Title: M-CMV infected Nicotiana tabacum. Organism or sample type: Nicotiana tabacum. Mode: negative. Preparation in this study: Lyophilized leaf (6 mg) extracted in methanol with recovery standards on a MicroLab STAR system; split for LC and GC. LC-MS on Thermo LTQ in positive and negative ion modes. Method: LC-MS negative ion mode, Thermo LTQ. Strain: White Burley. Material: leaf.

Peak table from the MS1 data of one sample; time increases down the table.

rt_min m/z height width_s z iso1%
0.75 608.9 1.1e3 5 - -
0.75 471.9 1.0e3 5 - -
0.75 394.1 1.0e3 4 - -
0.75 353.0 2.0e3 7 - -
0.75 439.6 1.8e3 4 - -
0.75 565.0 1.2e3 5 - -
0.75 548.6 1.0e3 2 - -
0.75 412.8 9.7e2 4 - -
0.75 520.8 8.9e2 4 - -
0.75 629.2 8.8e2 4 - -
0.76 274.9 2.2e3 9 - -
0.76 537.0 2.1e3 5 - -
0.76 334.8 1.9e3 3 1 35
0.76 391.1 1.9e3 5 - -
0.76 454.1 1.8e3 7 - -
0.76 429.1 1.2e3 7 - -
0.76 411.8 8.5e2 4 - -
0.76 557.9 6.5e2 3 - -
0.77 283.3 4.9e3 7 - -
0.77 222.2 3.7e3 3 - -
0.77 159.1 3.0e3 7 - -
0.77 319.9 8.7e2 6 - -
0.77 458.3 8.6e2 3 - -
0.77 482.7 7.0e2 5 - -
0.77 504.5 6.9e2 5 - -
0.77 544.3 6.8e2 3 - -
0.78 240.0 1.6e3 5 - -
0.78 200.2 1.1e3 12 - -
0.78 333.7 8.1e2 7 - -
0.79 256.9 3.1e3 5 - -
0.79 277.0 2.3e3 4 - -
0.79 220.0 1.8e3 8 - -
0.79 384.0 1.2e3 7 - -
0.79 356.7 2.8e3 8 - -
0.79 90.2 2.5e3 18 - -
0.79 86.2 2.3e3 3 - -
0.79 317.8 9.4e2 6 - -
0.79 507.6 6.1e2 5 - -
0.80 188.1 4.1e3 3 - -
0.81 503.4 6.2e2 3 - -
0.82 478.8 3.2e3 2 - -
0.82 374.2 9.2e2 2 - -
0.83 379.0 3.3e3 2 - -
0.83 387.0 2.6e3 2 1 26
0.83 418.6 2.0e3 3 1 31
0.83 425.0 1.9e3 2 - -
0.83 190.2 1.7e3 3 - -
0.83 440.1 1.5e3 5 - -
0.83 236.1 1.2e3 5 - -
0.83 419.1 1.2e3 3 - -
0.83 441.9 1.0e3 4 - -
0.83 365.3 1.0e3 4 - -
0.83 500.9 9.8e2 2 - -
0.83 454.4 7.8e2 2 - -
0.83 578.6 7.0e2 1 - -
0.83 522.7 6.9e2 2 - -
0.83 234.0 2.6e3 2 - -
0.83 293.9 6.2e2 4 - -
0.84 322.4 1.1e3 5 - -
0.84 216.2 9.6e2 5 - -
0.87 111.3 2.0e3 3 - -
0.87 302.8 7.4e2 5 - -
0.87 357.0 6.4e2 6 - -
0.87 279.7 6.0e2 3 - -
0.88 311.1 3.8e3 3 - -
0.88 661.3 6.0e2 2 - -
0.88 309.2 1.2e3 4 - -
0.89 260.1 3.1e3 3 - -
0.89 304.0 2.0e3 2 - -
0.90 215.0 1.8e3 3 - -
0.90 264.9 1.4e3 3 - -
0.90 292.3 8.1e2 4 - -
0.91 237.7 7.5e2 13 - -
0.93 234.1 9.3e2 3 - -
0.93 310.1 7.1e2 3 - -
0.94 351.1 7.4e2 3 - -
0.94 374.9 7.4e2 3 - -
0.96 310.4 1.0e3 2 - -
0.97 236.1 1.1e3 5 - -
0.97 382.2 7.4e2 3 - -
0.98 242.0 1.1e3 3 - -
0.99 111.2 1.9e3 4 - -
1.00 322.8 1.4e3 3 - -
1.01 327.1 2.2e3 3 1 23
1.01 286.1 6.1e2 3 - -
1.02 222.1 3.5e3 4 - -
1.02 393.1 2.4e3 4 - -
1.02 243.1 1.8e3 3 1 22
1.03 305.0 2.0e3 3 - -
1.04 277.1 1.2e3 6 - -
1.04 342.2 1.6e3 3 - -
1.05 172.1 1.9e3 4 - -
1.05 257.0 6.6e2 6 - -
1.06 326.6 1.0e3 4 - -
1.06 311.4 9.0e2 3 - -
1.07 210.0 3.3e3 2 - -
1.07 359.1 3.2e3 2 1 27
1.07 404.2 2.4e3 2 - -
1.07 249.1 2.4e3 3 - -
1.07 493.3 2.1e3 1 1 23
1.07 417.1 2.0e3 2 1 28
1.07 402.2 1.9e3 2 - -
1.07 477.3 1.4e3 1 1 29
1.07 551.2 1.3e3 2 1 41
1.07 251.0 1.2e3 2 - -
1.07 368.6 1.2e3 3 1 21
1.07 338.1 1.2e3 2 - -
1.07 302.3 1.0e3 3 - -
1.07 567.1 9.6e2 2 1 25
1.07 229.1 8.2e2 5 - -
1.07 685.2 7.8e2 2 - -
1.07 312.0 7.5e2 3 - -
1.07 291.0 7.3e2 4 - -
1.07 248.1 6.8e2 2 - -
1.08 402.8 3.5e3 2 - -
1.08 211.0 2.7e3 4 - -
1.08 302.9 2.3e3 4 1 23
1.08 268.2 2.2e3 3 - -
1.08 202.0 1.3e3 4 - -
1.08 401.1 1.2e3 3 - -
1.08 206.1 1.1e3 3 - -
1.08 218.2 1.1e3 6 - -
1.08 459.2 1.1e3 2 1 22
1.08 267.0 1.1e3 4 - -
1.08 397.1 8.5e2 2 - -
1.08 358.1 8.4e2 2 - -
1.08 429.2 7.6e2 2 - -
1.08 282.4 7.5e2 13 - -
1.08 196.2 6.9e2 5 - -
1.08 295.1 6.5e2 3 - -
1.09 148.1 3.2e3 3 - -
1.09 308.0 2.7e3 1 - -
1.09 245.1 1.8e3 2 - -
1.09 244.5 8.3e2 3 - -
1.09 325.1 7.7e2 4 - -
1.09 216.1 8.7e2 3 - -
1.10 373.1 3.8e3 2 1 19
1.10 437.1 1.3e3 3 1 17
1.10 419.2 1.1e3 3 1 17
1.10 438.9 6.4e2 5 1 33
1.11 279.1 3.8e3 3 1 21
1.11 297.2 1.4e3 4 - -
1.11 780.4 1.2e3 2 1 30
1.11 439.2 7.9e2 2 1 27
1.11 312.3 6.1e2 3 - -
1.12 989.2 7.5e2 3 - -
1.13 236.2 6.2e2 3 - -
1.14 503.3 6.2e2 3 - -
1.15 393.2 1.4e3 3 - -
1.15 391.1 7.3e2 2 - -
1.16 330.1 3.5e3 3 1 30
1.16 267.1 2.7e3 2 - -
1.16 216.0 1.5e3 2 - -
1.16 365.1 1.3e3 2 1 20
1.16 156.1 1.0e3 3 - -
1.17 404.2 3.3e3 2 - -
1.17 278.7 2.6e3 12 - -
1.17 173.1 2.1e3 2 - -
1.17 313.1 2.1e3 2 - -
1.17 188.1 1.9e3 3 - -
1.17 437.1 1.0e3 2 1 29
1.17 295.1 9.1e2 4 - -
1.17 359.1 7.7e2 4 - -
1.17 303.1 7.2e2 2 - -
1.17 259.0 7.1e2 6 - -
1.18 281.0 2.6e3 2 - -
1.18 302.1 1.7e3 3 - -
1.18 358.1 1.4e3 3 - -
1.18 317.8 1.2e3 2 - -
1.18 280.0 9.0e2 3 - -
1.18 258.0 8.9e2 2 - -
1.18 317.2 7.9e2 5 - -
1.19 170.1 3.8e3 2 - -
1.21 226.0 2.0e3 3 - -
1.21 285.5 1.1e3 3 - -
1.22 187.1 4.7e3 4 - -
1.22 278.3 9.7e2 3 - -
1.24 150.1 3.6e3 6 - -
1.24 329.0 1.3e3 7 - -
1.25 279.6 8.4e2 6 - -
1.25 300.1 6.4e2 5 - -
1.25 342.1 6.1e2 7 - -
1.25 433.1 6.0e2 4 - -
1.26 437.2 1.2e3 4 1 27
1.26 419.2 8.5e2 3 1 29
1.26 383.2 7.8e2 4 - -
1.26 282.1 6.3e2 5 - -
1.26 328.0 6.0e2 3 - -
1.27 503.2 7.8e2 4 1 27
1.28 173.1 2.5e3 3 1 16
1.28 217.0 1.4e3 3 - -
1.29 912.3 1.4e3 2 - -
1.29 318.8 1.2e3 3 - -
1.29 360.1 9.0e2 2 - -
1.29 467.3 7.1e2 2 1 26
1.29 502.7 7.0e2 4 - -
1.29 610.2 6.6e2 3 - -
1.29 343.2 6.6e2 9 - -
1.30 208.0 2.9e3 2 - -
1.31 282.5 6.0e2 4 - -
1.31 462.2 8.5e2 2 1 36
1.32 142.1 4.5e3 2 - -
1.32 170.0 2.3e3 3 - -
1.32 353.2 1.4e3 3 1 27
1.32 367.1 8.0e2 2 1 23
1.32 228.0 7.1e2 3 - -
1.33 361.2 2.9e3 2 1 16
1.33 500.3 2.7e3 3 - -
1.33 188.0 1.2e3 3 - -
1.33 611.1 8.0e2 3 1 34
1.34 148.1 2.5e3 5 - -
1.34 311.2 1.2e3 2 1 21
1.35 411.1 1.7e3 2 - -
1.35 222.1 1.5e3 12 - -
1.36 345.1 1.9e3 3 - -
1.36 234.2 1.4e3 2 - -
1.36 405.2 1.3e3 3 - -
1.36 470.2 1.1e3 2 1 32
1.36 305.3 3.2e3 3 - -
1.36 398.9 1.7e3 1 - -
1.36 200.2 9.6e2 3 - -
1.36 525.0 9.2e2 2 1 26
1.36 509.2 9.1e2 2 - -
1.36 433.3 7.8e2 2 1 30
1.36 597.2 6.6e2 2 - -
1.37 342.7 4.7e3 2 - -
1.37 327.0 1.3e3 2 - -
1.37 488.1 1.2e3 2 1 40
1.37 299.2 7.9e2 3 - -
1.37 303.1 6.9e2 2 - -
1.38 415.1 1.6e3 2 - -
1.39 344.2 2.6e3 4 - -
1.39 250.9 2.4e3 3 - -
1.39 192.1 2.3e3 4 - -
1.39 267.1 1.8e3 2 - -
1.39 423.2 1.1e3 2 - -
1.39 367.0 1.0e3 2 - -
1.39 366.2 7.9e2 2 - -
1.39 439.2 7.8e2 4 1 28
1.39 265.1 7.5e2 3 - -
1.39 370.2 7.2e2 2 - -
1.39 381.2 7.2e2 3 - -
1.39 319.3 7.0e2 5 - -
1.39 332.8 6.8e2 2 - -
1.39 497.4 6.6e2 2 - -
1.39 385.2 6.3e2 4 - -
1.39 322.3 6.0e2 3 - -
1.39 129.1 4.7e3 92 - -
1.39 419.2 4.0e3 2 1 15
1.39 90.3 3.3e3 5 - -
1.39 294.6 3.0e3 3 - -
1.39 205.1 2.5e3 3 - -
1.39 249.1 2.1e3 2 - -
1.39 418.3 1.5e3 2 - -
1.39 304.2 8.4e2 3 - -
1.39 321.2 6.9e2 2 - -
1.40 188.1 1.1e3 3 - -
1.40 206.3 1.1e3 5 - -
1.40 202.1 6.8e2 2 - -
1.42 192.9 4.0e3 56 1 18
1.42 355.1 2.3e3 2 1 24
1.42 236.3 1.7e3 5 - -
1.42 323.3 1.5e3 4 - -
1.42 359.2 8.9e2 2 - -
1.42 240.1 6.6e2 2 - -
1.43 254.2 2.1e3 3 - -
1.43 437.2 1.7e3 2 1 25
1.43 229.0 1.4e3 2 - -
1.43 318.3 1.3e3 5 - -
1.43 302.1 1.2e3 2 - -
1.43 273.1 6.6e2 4 - -
1.43 280.3 1.7e3 3 - -
1.43 336.8 1.2e3 2 - -
1.43 300.2 1.2e3 3 - -
1.44 421.2 3.4e3 2 1 22
1.44 210.1 1.7e3 2 - -
1.44 293.0 1.7e3 4 - -
1.44 343.2 8.3e2 3 - -
1.44 382.1 7.2e2 2 - -
1.45 869.3 7.3e2 2 - -
1.45 386.1 6.3e2 4 - -
1.46 271.1 1.5e3 2 - -
1.46 433.2 1.1e3 2 - -
1.46 278.4 8.6e2 12 - -
1.46 260.5 6.4e2 7 - -
1.47 216.1 4.1e3 2 - -
1.47 284.2 1.6e3 5 - -
1.47 160.3 9.1e2 8 - -
1.48 207.1 4.3e3 3 - -
1.48 250.0 4.2e3 2 - -
1.48 305.1 4.2e3 2 - -
1.48 154.1 3.2e3 2 - -
1.48 206.2 2.5e3 3 - -
1.48 281.2 2.4e3 2 - -
1.48 325.2 1.3e3 3 - -
1.48 176.0 1.2e3 3 - -
1.48 277.2 1.2e3 5 - -
1.48 156.1 7.0e2 9 - -
1.48 353.9 3.2e3 2 - -
1.48 267.0 2.6e3 2 - -
1.48 309.1 2.1e3 2 1 28
1.49 500.2 1.2e3 3 - -
1.49 634.3 6.1e2 2 - -
1.50 351.1 7.6e2 11 - -
1.51 257.2 2.2e3 2 - -
1.51 245.0 1.8e3 3 - -
1.51 335.1 1.3e3 2 - -
1.52 296.1 6.8e2 4 - -
1.53 221.0 1.1e3 5 - -
1.53 358.1 8.9e2 3 - -
1.53 423.2 6.9e2 6 - -
1.53 444.3 6.6e2 3 - -
1.53 90.3 3.2e3 16 - -
1.53 86.5 1.8e3 3 - -
1.53 267.1 1.5e3 2 - -
1.53 367.2 1.2e3 2 1 23
1.53 309.0 9.9e2 2 - -
1.53 565.3 7.0e2 2 - -
1.53 330.2 6.5e2 5 - -
1.54 172.1 2.2e3 2 - -
1.55 359.2 2.1e3 2 - -
1.55 343.1 1.5e3 2 - -
1.55 360.3 8.9e2 2 1 33
1.55 499.2 7.5e2 3 - -
1.55 344.2 6.4e2 5 - -
1.56 727.3 3.1e3 2 1 29
1.56 382.2 1.4e3 2 - -
1.56 447.2 9.3e2 2 1 44
1.56 369.1 7.7e2 4 - -
1.56 302.2 6.1e2 3 - -
1.57 419.2 4.8e3 2 1 27
1.57 370.9 1.6e3 2 - -
1.57 407.0 7.4e2 2 - -
1.58 250.9 4.1e3 4 1 14
1.58 220.1 9.9e2 2 - -
1.58 469.0 6.8e2 2 - -
1.58 375.2 6.4e2 3 - -
1.58 328.1 7.4e2 3 - -
1.58 513.1 6.0e2 4 1 36
1.59 355.1 4.8e3 1 1 37
1.59 362.0 3.4e3 2 1 30
1.59 417.0 1.2e3 2 - -
1.59 598.9 1.1e3 2 1 33
1.59 434.1 9.6e2 2 - -
1.59 202.1 9.4e2 2 - -
1.59 339.2 8.0e2 3 - -
1.59 382.9 6.5e2 2 - -
1.60 180.0 4.5e3 2 - -
1.60 170.0 3.1e3 2 - -
1.60 269.1 2.0e3 2 - -
1.60 160.3 9.3e2 3 - -
1.60 437.4 7.4e2 3 - -
1.60 827.2 6.9e2 3 - -
1.60 86.1 6.3e2 3 - -
1.60 427.9 6.2e2 3 - -
1.61 175.0 3.0e3 2 - -
1.61 217.0 1.6e3 2 - -
1.61 222.1 1.6e3 1 - -
1.61 372.3 1.5e3 3 - -
1.61 377.1 1.1e3 2 1 41
1.62 329.1 2.7e3 2 - -
1.62 421.2 1.8e3 2 - -
1.62 335.1 1.3e3 3 - -
1.62 380.2 2.3e3 2 - -
1.62 279.2 1.3e3 2 - -
1.62 290.1 9.0e2 2 - -
1.63 325.1 1.2e3 3 - -
1.63 666.3 1.2e3 3 1 35
1.64 236.2 2.3e3 2 - -
1.64 263.1 8.8e2 3 - -
1.64 110.2 6.5e2 4 - -
1.65 424.2 1.0e3 2 - -
1.66 370.2 1.7e3 3 1 31
1.66 291.2 1.1e3 2 - -
1.66 484.3 6.7e2 2 - -
1.67 357.1 2.8e3 3 1 29
1.67 356.0 1.3e3 3 - -
1.67 416.0 1.2e3 2 - -
1.67 375.2 6.5e2 4 - -
1.67 267.1 3.4e3 2 1 25
1.67 205.1 2.8e3 2 - -
1.67 352.2 2.6e3 2 - -
1.67 473.3 1.9e3 3 1 37
1.67 391.1 1.2e3 2 1 42
1.67 437.0 9.8e2 3 - -
1.67 266.1 9.7e2 3 - -
1.67 228.1 8.3e2 4 - -
1.69 430.2 2.1e3 2 - -
1.70 369.1 4.7e3 3 - -
1.70 301.0 3.9e3 2 1 16
1.70 433.2 1.8e3 2 1 31
1.70 361.1 1.6e3 3 - -
1.70 384.2 1.3e3 2 - -
1.70 364.2 7.7e2 4 - -
1.71 367.1 3.4e3 2 - -
1.71 373.2 1.0e3 2 - -
1.71 216.1 7.7e2 3 - -
1.71 590.2 7.0e2 3 - -
1.72 393.1 2.1e3 2 1 17
1.72 273.1 1.0e3 2 - -
